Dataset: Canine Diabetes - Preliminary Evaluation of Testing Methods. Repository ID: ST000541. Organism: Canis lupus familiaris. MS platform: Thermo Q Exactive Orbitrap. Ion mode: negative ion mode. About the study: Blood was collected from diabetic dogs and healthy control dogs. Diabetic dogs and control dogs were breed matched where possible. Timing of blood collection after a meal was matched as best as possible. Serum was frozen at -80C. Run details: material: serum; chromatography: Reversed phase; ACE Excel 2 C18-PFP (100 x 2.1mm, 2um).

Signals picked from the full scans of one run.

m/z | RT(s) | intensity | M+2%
94.925 | 41 | 3.6e7 | -
336.788 | 41 | 4.9e6 | -
282.824 | 41 | 1.6e6 | -
284.775 | 41 | 1.6e6 | -
522.690 | 41 | 1.1e6 | -
450.709 | 41 | 1.0e6 | -
340.782 | 41 | 9.6e5 | -
582.646 | 41 | 9.1e5 | -
96.922 | 41 | 5.9e6 | -
222.868 | 41 | 2.9e6 | -
334.791 | 41 | 2.8e6 | -
392.750 | 41 | 9.2e5 | -
220.871 | 42 | 8.6e6 | -
294.804 | 42 | 1.3e6 | -
292.807 | 42 | 9.1e5 | -
352.762 | 42 | 6.9e5 | -
218.874 | 42 | 9.2e6 | -
160.915 | 42 | 5.9e6 | -
162.912 | 42 | 3.8e6 | -
222.049 | 42 | 1.1e6 | -
296.801 | 42 | 6.8e5 | -
164.909 | 42 | 6.3e5 | -
302.835 | 42 | 5.7e5 | -
179.056 | 42 | 7.0e7 | 1
225.061 | 42 | 3.5e7 | 2
154.062 | 42 | 1.7e7 | -
89.024 | 42 | 1.2e7 | -
161.046 | 42 | 1.1e7 | -
119.035 | 42 | 7.2e6 | -
113.024 | 42 | 6.7e6 | -
143.035 | 42 | 6.1e6 | -
101.024 | 42 | 5.5e6 | -
71.013 | 42 | 2.5e6 | -
149.045 | 42 | 1.3e6 | -
207.051 | 42 | 8.2e5 | -
118.051 | 42 | 6.4e6 | -
131.035 | 42 | 2.3e6 | -
168.078 | 42 | 2.0e6 | -
298.114 | 42 | 1.3e6 | -
80.916 | 42 | 9.3e5 | -
104.035 | 42 | 8.4e5 | -
502.632 | 43 | 2.7e6 | -
444.674 | 43 | 2.5e6 | -
560.591 | 43 | 2.3e6 | -
562.588 | 43 | 2.2e6 | -
500.635 | 43 | 2.0e6 | -
558.594 | 43 | 1.8e6 | -
446.671 | 43 | 1.5e6 | -
564.584 | 43 | 1.1e6 | -
794.423 | 43 | 1.0e6 | -
282.778 | 43 | 1.0e6 | -
792.426 | 43 | 9.8e5 | -
618.550 | 43 | 9.8e5 | 93
212.021 | 43 | 9.3e5 | -
796.420 | 43 | 9.1e5 | -
440.680 | 43 | 8.6e5 | -
506.625 | 43 | 8.0e5 | -
448.668 | 43 | 7.6e5 | -
156.878 | 43 | 7.4e5 | -
678.505 | 43 | 7.4e5 | -
676.509 | 43 | 6.7e5 | -
274.792 | 43 | 6.7e5 | -
798.416 | 43 | 6.4e5 | -
132.868 | 43 | 6.1e5 | -
268.801 | 43 | 1.9e7 | -
152.884 | 43 | 1.8e7 | -
270.798 | 43 | 1.2e7 | -
266.804 | 43 | 1.2e7 | -
210.842 | 43 | 1.0e7 | -
208.845 | 43 | 8.9e6 | -
326.759 | 43 | 6.0e6 | -
154.881 | 43 | 5.9e6 | -
328.756 | 43 | 5.0e6 | -
272.795 | 43 | 3.8e6 | -
384.718 | 43 | 3.3e6 | -
386.715 | 43 | 3.3e6 | -
442.677 | 43 | 2.4e6 | -
330.753 | 43 | 2.0e6 | -
504.629 | 43 | 1.8e6 | -
388.712 | 43 | 1.5e6 | -
382.721 | 43 | 1.4e6 | -
286.772 | 43 | 1.2e6 | -
138.875 | 43 | 8.4e5 | -
136.878 | 43 | 7.5e5 | -
224.819 | 43 | 7.2e5 | -
168.857 | 43 | 6.7e5 | -
131.046 | 43 | 6.6e5 | -
342.733 | 43 | 6.4e5 | -
498.638 | 43 | 6.2e5 | -
518.606 | 43 | 5.9e5 | -
344.730 | 43 | 5.9e5 | -
622.543 | 43 | 5.8e5 | -
390.709 | 43 | 5.7e5 | -
150.887 | 43 | 1.8e7 | -
212.840 | 43 | 5.0e6 | -
203.021 | 43 | 4.0e6 | 29
324.762 | 43 | 3.0e6 | -
357.839 | 43 | 9.8e5 | -
494.811 | 43 | 8.6e5 | -
226.816 | 43 | 8.3e5 | -
332.947 | 43 | 6.6e5 | -
438.850 | 43 | 6.5e5 | -
496.808 | 43 | 5.9e5 | -
415.797 | 43 | 5.7e5 | -
124.007 | 43 | 1.9e7 | 4
325.125 | 43 | 2.1e6 | -
320.934 | 43 | 1.7e6 | -
318.937 | 43 | 1.6e6 | -
239.924 | 43 | 1.5e6 | -
241.921 | 43 | 1.3e6 | -
110.899 | 43 | 1.1e6 | -
297.883 | 43 | 1.0e6 | -
299.880 | 43 | 9.0e5 | -
436.852 | 43 | 8.8e5 | -
355.842 | 43 | 7.6e5 | -
330.949 | 43 | 7.4e5 | -
166.860 | 43 | 7.4e5 | -
148.062 | 43 | 6.6e5 | -
378.893 | 43 | 6.2e5 | -
145.062 | 43 | 2.9e7 | 1
181.966 | 43 | 6.5e6 | -
183.963 | 43 | 2.2e6 | -
262.976 | 43 | 1.8e6 | -
108.902 | 43 | 1.8e6 | -
304.070 | 43 | 8.3e5 | -
173.105 | 43 | 7.5e5 | -
209.081 | 43 | 7.2e5 | -
281.004 | 43 | 1.7e6 | -
181.038 | 43 | 1.5e6 | -
176.033 | 43 | 1.2e6 | -
231.027 | 43 | 1.1e6 | -
173.010 | 43 | 1.0e6 | -
216.943 | 43 | 9.6e5 | -
127.051 | 43 | 7.6e5 | -
99.008 | 43 | 7.0e5 | -
213.018 | 44 | 1.8e7 | -
177.040 | 44 | 9.1e6 | -
159.030 | 44 | 4.9e6 | -
175.025 | 44 | 4.6e6 | -
178.048 | 44 | 4.0e6 | -
117.019 | 44 | 1.9e6 | -
283.057 | 44 | 1.7e6 | -
87.008 | 44 | 1.5e6 | -
229.012 | 44 | 1.1e6 | -
189.004 | 44 | 9.5e5 | -
393.081 | 44 | 8.9e5 | -
71.013 | 44 | 8.1e5 | -
183.036 | 44 | 6.5e5 | -
215.033 | 44 | 1.2e9 | 33
225.099 | 44 | 9.0e6 | -
193.035 | 44 | 7.1e6 | -
221.030 | 44 | 5.6e6 | -
191.020 | 44 | 2.9e6 | -
115.004 | 44 | 1.2e6 | -
147.030 | 44 | 1.0e6 | -
196.055 | 44 | 1.0e6 | -
217.112 | 44 | 1.0e6 | -
161.009 | 44 | 9.6e5 | -
219.015 | 44 | 8.0e5 | -
207.015 | 44 | 7.9e5 | -
183.007 | 44 | 7.3e5 | -
157.014 | 44 | 6.5e5 | -
141.019 | 44 | 6.2e5 | -
205.000 | 44 | 5.7e5 | -
367.105 | 44 | 2.8e7 | 4
366.109 | 44 | 7.1e6 | -
224.049 | 44 | 3.4e6 | -
241.029 | 44 | 1.9e6 | 33
209.030 | 44 | 1.1e6 | -
130.999 | 44 | 7.2e5 | -
80.974 | 44 | 1.9e7 | -
197.022 | 44 | 5.8e6 | 33
80.916 | 44 | 3.0e6 | -
78.918 | 44 | 2.8e6 | -
155.012 | 44 | 1.5e6 | -
275.054 | 44 | 5.7e5 | -
103.003 | 44 | 1.2e6 | -
205.052 | 44 | 7.2e5 | -
547.169 | 44 | 6.9e5 | -
239.041 | 45 | 9.1e5 | -
167.997 | 45 | 6.6e5 | -
223.045 | 45 | 4.0e7 | -
124.991 | 45 | 2.5e7 | 5
195.051 | 45 | 1.5e7 | -
383.100 | 45 | 1.6e6 | -
122.976 | 45 | 1.3e6 | -
261.983 | 45 | 1.2e6 | -
216.947 | 45 | 7.5e5 | -
237.025 | 45 | 7.2e5 | -
129.019 | 45 | 2.7e6 | -
411.095 | 45 | 1.9e6 | -
163.018 | 45 | 1.8e6 | -
195.993 | 45 | 9.1e5 | -
267.035 | 45 | 6.6e5 | -
555.155 | 45 | 6.4e5 | -
258.982 | 45 | 1.5e7 | 106
78.918 | 45 | 4.1e6 | -
82.971 | 45 | 8.0e6 | -
165.040 | 45 | 4.9e6 | -
80.916 | 45 | 4.3e6 | -
353.090 | 45 | 9.5e5 | -
295.047 | 46 | 2.1e6 | -
292.072 | 46 | 1.0e6 | -
251.041 | 46 | 7.2e5 | -
294.052 | 46 | 5.8e5 | -
277.037 | 46 | 6.7e6 | -
242.052 | 46 | 2.0e6 | -
132.995 | 46 | 1.9e6 | -
276.040 | 46 | 1.8e6 | -
239.115 | 46 | 3.7e6 | -
257.054 | 46 | 1.0e6 | -
138.971 | 46 | 7.4e5 | -
146.046 | 46 | 4.5e6 | -
256.060 | 46 | 8.0e5 | -
156.895 | 46 | 6.7e5 | -
323.079 | 46 | 1.1e7 | 3
189.021 | 46 | 4.9e6 | -
163.025 | 46 | 4.3e6 | -
322.082 | 46 | 2.7e6 | -
269.051 | 46 | 2.0e6 | -
188.025 | 46 | 1.2e6 | -
344.102 | 46 | 1.0e6 | -
279.053 | 46 | 4.7e6 | 3
278.056 | 46 | 1.2e6 | -
200.015 | 46 | 1.2e6 | 39
235.063 | 46 | 9.7e5 | -
154.898 | 46 | 9.0e5 | -
185.022 | 46 | 8.2e5 | -
174.088 | 47 | 2.7e7 | 1
164.039 | 47 | 8.0e6 | -
210.065 | 47 | 6.6e6 | 32
232.047 | 47 | 3.0e6 | 31
315.093 | 47 | 1.4e6 | -
199.969 | 47 | 1.2e6 | -
233.011 | 47 | 1.1e6 | -
199.805 | 47 | 2.0e6 | -
126.905 | 47 | 1.7e6 | -
192.989 | 47 | 1.6e6 | 35
179.020 | 47 | 1.0e6 | -
207.051 | 47 | 7.8e5 | -
377.085 | 47 | 7.3e5 | 31
197.808 | 47 | 4.0e6 | -
131.083 | 47 | 3.5e6 | -
195.811 | 47 | 3.3e6 | -
160.842 | 47 | 1.7e6 | -
146.947 | 47 | 1.6e6 | -
75.008 | 47 | 1.5e6 | -
333.059 | 47 | 5.8e5 | -
148.944 | 47 | 5.7e5 | -
135.030 | 47 | 8.1e7 | 1
162.839 | 47 | 1.6e6 | -
271.067 | 47 | 5.7e5 | -
225.025 | 47 | 8.1e5 | -
242.043 | 47 | 7.3e5 | -
308.099 | 48 | 6.2e5 | -
152.048 | 48 | 1.5e7 | 34
193.013 | 48 | 8.6e6 | 34
102.056 | 48 | 5.9e5 | -
157.037 | 48 | 5.1e7 | 1
178.983 | 48 | 1.3e6 | -
119.947 | 48 | 8.2e5 | -
158.034 | 48 | 7.0e5 | -
296.062 | 48 | 6.1e5 | -
206.067 | 48 | 1.9e6 | -
114.031 | 48 | 9.7e5 | 4
247.031 | 48 | 7.6e5 | -
162.077 | 49 | 5.6e6 | -
152.002 | 49 | 5.0e6 | 5
97.004 | 49 | 6.1e5 | -
191.020 | 49 | 3.0e6 | -
199.038 | 49 | 1.7e6 | 31
82.954 | 49 | 8.9e5 | -
282.083 | 49 | 6.9e5 | -
207.014 | 50 | 9.4e6 | 2
209.066 | 50 | 9.5e5 | -
105.019 | 50 | 2.6e6 | -
200.965 | 50 | 3.7e6 | -
180.034 | 50 | 2.5e6 | 4
132.030 | 50 | 2.5e6 | -
110.976 | 50 | 9.7e5 | -
110.970 | 50 | 1.5e6 | 2
228.996 | 50 | 1.2e6 | -
149.045 | 51 | 3.4e6 | 1
223.024 | 51 | 6.9e5 | -
187.047 | 51 | 2.5e6 | -
182.013 | 52 | 1.5e6 | 5
220.939 | 52 | 1.3e6 | 7
269.054 | 52 | 8.3e5 | 29
277.042 | 52 | 7.7e5 | -
75.008 | 52 | 9.0e5 | -
118.999 | 53 | 1.0e6 | -
195.811 | 53 | 9.9e5 | -
197.808 | 54 | 1.2e6 | 46
181.062 | 54 | 6.0e5 | -
274.104 | 54 | 9.1e5 | -
130.062 | 54 | 5.7e5 | -
157.037 | 55 | 5.2e6 | -
188.104 | 55 | 2.5e6 | -
103.003 | 55 | 1.1e6 | -
223.024 | 55 | 8.3e5 | 39
277.042 | 55 | 1.0e6 | -
132.030 | 55 | 6.6e5 | -
182.046 | 56 | 5.7e5 | -
206.103 | 57 | 6.4e6 | 1
250.093 | 57 | 4.1e6 | 2
340.088 | 57 | 3.0e6 | 3
146.082 | 57 | 2.3e6 | -
196.074 | 57 | 2.0e6 | 33
501.194 | 57 | 6.1e5 | 5
119.035 | 57 | 1.0e7 | 1
166.018 | 57 | 2.7e6 | 4
194.049 | 58 | 1.7e6 | 5
173.093 | 58 | 5.4e6 | 1
118.051 | 61 | 6.2e5 | -
144.030 | 63 | 6.5e5 | -
133.014 | 63 | 3.6e6 | 1
156.975 | 63 | 6.6e5 | -
163.025 | 64 | 7.5e5 | -
146.046 | 65 | 1.2e6 | 1
124.991 | 66 | 3.7e6 | 5
173.057 | 66 | 1.5e6 | 1
174.956 | 66 | 1.4e6 | -
160.842 | 66 | 1.5e6 | 96
220.939 | 67 | 3.2e6 | -
116.072 | 67 | 1.4e6 | -
250.986 | 67 | 6.3e5 | -
72.992 | 67 | 6.2e5 | -
119.035 | 67 | 5.8e7 | 1
187.022 | 67 | 1.1e6 | -
112.986 | 68 | 1.7e7 | -
247.063 | 68 | 9.9e5 | -
231.012 | 68 | 9.7e5 | 3
261.059 | 68 | 7.8e5 | -
169.062 | 69 | 7.9e5 | -
116.035 | 70 | 1.4e6 | -
85.004 | 71 | 1.1e6 | -
146.983 | 71 | 7.5e5 | -
85.004 | 71 | 1.2e6 | -
224.023 | 72 | 9.1e5 | -
146.082 | 73 | 2.6e6 | -
157.012 | 73 | 1.7e6 | -
89.024 | 73 | 3.1e8 | 1
133.014 | 73 | 9.3e6 | 1
187.042 | 73 | 7.0e6 | 1
201.038 | 73 | 5.1e6 | 2
87.008 | 73 | 2.9e6 | -
186.045 | 73 | 1.8e6 | -
263.008 | 73 | 1.0e6 | -
131.046 | 73 | 1.7e6 | -
201.002 | 73 | 1.4e6 | -
278.124 | 73 | 7.6e5 | -
187.109 | 75 | 6.3e5 | -
187.072 | 76 | 2.4e6 | 1
254.981 | 77 | 3.2e6 | 4
148.044 | 83 | 1.6e6 | 4
243.062 | 84 | 3.6e6 | 2
333.057 | 85 | 9.2e5 | 3
147.030 | 91 | 1.4e6 | 1
272.089 | 93 | 7.6e6 | -
318.094 | 93 | 7.0e6 | 2
308.065 | 93 | 2.1e6 | 33
370.055 | 93 | 9.5e5 | 5
362.084 | 93 | 4.6e6 | 3
174.956 | 93 | 1.6e6 | -
156.975 | 93 | 6.9e5 | -
133.051 | 94 | 9.8e5 | -
129.019 | 97 | 4.8e6 | 1
160.061 | 103 | 6.0e5 | -
196.023 | 107 | 7.1e5 | -
128.035 | 107 | 2.4e7 | 1
167.021 | 107 | 6.2e6 | 1
257.016 | 107 | 1.1e6 | 2
208.937 | 108 | 7.4e5 | -
292.079 | 108 | 7.9e5 | -
130.051 | 109 | 1.5e6 | -
96.960 | 110 | 7.1e6 | -
191.020 | 112 | 3.6e6 | -
153.067 | 118 | 6.2e5 | -
135.031 | 118 | 4.0e6 | -
101.024 | 120 | 1.4e6 | -
117.019 | 121 | 7.5e5 | -
139.007 | 125 | 1.3e6 | -
171.027 | 125 | 3.1e6 | -
229.069 | 126 | 7.7e5 | -
103.040 | 126 | 7.2e7 | 1
147.030 | 126 | 4.0e6 | 1
215.073 | 126 | 6.2e5 | -
232.998 | 126 | 9.5e5 | -
302.099 | 126 | 5.1e6 | 2
346.089 | 126 | 2.8e6 | 3
292.070 | 126 | 1.0e6 | 29
360.141 | 126 | 9.0e5 | 2
256.094 | 127 | 2.9e6 | 1
174.956 | 131 | 1.3e6 | 3
160.842 | 131 | 6.1e5 | -
162.839 | 131 | 5.8e5 | -
130.051 | 132 | 2.4e6 | 1
117.019 | 136 | 1.0e7 | 1
121.033 | 136 | 6.0e5 | -
332.073 | 137 | 5.9e5 | -
